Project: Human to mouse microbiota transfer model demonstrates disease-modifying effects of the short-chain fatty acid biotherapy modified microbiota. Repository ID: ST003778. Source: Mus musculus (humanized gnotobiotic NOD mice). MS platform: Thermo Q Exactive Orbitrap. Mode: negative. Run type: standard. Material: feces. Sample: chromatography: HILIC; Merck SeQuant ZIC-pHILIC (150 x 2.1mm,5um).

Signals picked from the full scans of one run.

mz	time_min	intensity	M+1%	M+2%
337.2052	3.36	1.0e5	-	-
717.4812	3.36	9.1e4	-	-
315.0939	3.36	7.3e4	-	-
398.3269	3.36	5.2e4	-	-
357.1039	3.36	3.3e4	-	-
136.0516	3.37	1.6e5	-	-
132.0566	3.37	1.5e5	-	-
270.2522	3.37	1.4e5	-	-
312.1716	3.37	1.2e5	-	-
92.0253	3.37	1.2e5	-	-
249.1496	3.37	1.1e5	-	-
123.0563	3.37	9.7e4	-	-
150.0672	3.37	9.4e4	-	-
255.2694	3.37	8.7e4	-	-
187.0975	3.37	7.8e4	-	-
110.0359	3.37	6.8e4	-	-
99.0199	3.37	6.5e4	-	-
144.9811	3.37	4.9e4	-	-
105.0456	3.37	4.7e4	-	-
540.2996	3.37	4.2e4	-	-
403.2634	3.37	4.2e4	-	-
158.1265	3.37	3.2e4	-	-
315.0760	3.39	1.6e5	-	-
251.1481	3.39	1.4e5	-	-
255.1885	3.39	1.0e5	-	-
188.9306	3.39	4.2e4	-	-
284.2842	3.39	4.2e4	-	-
283.2308	3.40	1.5e5	-	-
91.0219	3.40	1.1e5	-	-
485.2784	3.40	4.4e4	-	-
349.1296	3.40	3.9e4	-	-
96.9598	3.40	3.4e4	-	-
267.2330	3.42	9.5e4	-	-
122.0360	3.42	7.8e4	-	-
256.2506	3.42	5.7e4	-	-
527.2290	3.42	4.2e4	-	-
127.0764	3.42	3.9e4	-	-
103.0146	3.42	3.9e4	-	-
277.1443	3.44	1.1e5	-	-
239.2015	3.44	7.7e4	-	-
